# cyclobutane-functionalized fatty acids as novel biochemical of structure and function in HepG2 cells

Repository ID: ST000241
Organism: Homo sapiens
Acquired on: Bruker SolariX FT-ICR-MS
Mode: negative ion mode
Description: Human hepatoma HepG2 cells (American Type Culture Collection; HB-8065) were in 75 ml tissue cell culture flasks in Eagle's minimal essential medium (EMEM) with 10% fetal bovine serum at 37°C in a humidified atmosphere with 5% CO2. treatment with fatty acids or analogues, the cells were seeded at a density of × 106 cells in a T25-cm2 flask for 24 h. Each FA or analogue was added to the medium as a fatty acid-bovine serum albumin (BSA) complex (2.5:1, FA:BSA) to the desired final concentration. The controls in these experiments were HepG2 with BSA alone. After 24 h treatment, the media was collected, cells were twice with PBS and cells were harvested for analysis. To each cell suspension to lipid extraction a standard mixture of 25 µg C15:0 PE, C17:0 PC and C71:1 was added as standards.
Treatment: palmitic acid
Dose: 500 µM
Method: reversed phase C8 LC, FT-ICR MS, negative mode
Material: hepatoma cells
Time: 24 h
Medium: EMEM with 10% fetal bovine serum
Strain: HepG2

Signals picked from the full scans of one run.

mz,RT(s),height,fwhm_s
802.510,1618,1.1e5,22
704.509,1620,1.3e5,21
794.521,1620,1.0e5,10
249.533,1620,5.8e4,6
818.445,1624,1.1e5,5
919.699,1624,1.0e5,9
860.653,1626,9.6e4,7
155.317,1626,5.8e4,16
388.268,1628,8.5e4,98
388.783,1628,7.1e4,32
230.881,1629,1.3e5,10
810.508,1629,7.8e4,12
709.594,1632,1.1e5,12
805.543,1633,7.9e4,9
715.496,1634,1.0e5,7
384.273,1635,8.1e4,16
765.510,1637,1.2e5,25
802.571,1637,8.7e4,6
827.084,1638,1.3e5,20
815.545,1638,8.5e4,6
1529.059,1639,1.4e5,13
1511.029,1639,1.2e5,11
694.622,1640,1.3e5,5
688.478,1640,1.1e5,13
819.530,1642,1.2e5,38
715.495,1642,9.3e4,8
752.518,1643,8.3e4,16
757.541,1644,1.3e5,23
388.783,1644,7.0e4,11
155.317,1645,6.2e4,18
741.511,1646,1.2e5,21
802.510,1646,1.1e5,23
1480.050,1647,1.3e5,6
726.529,1648,1.1e5,10
682.613,1648,8.8e4,8
818.572,1649,8.7e4,7
981.098,1651,9.9e4,6
789.529,1652,1.2e5,5
259.527,1652,5.8e4,7
1029.797,1653,8.4e4,7
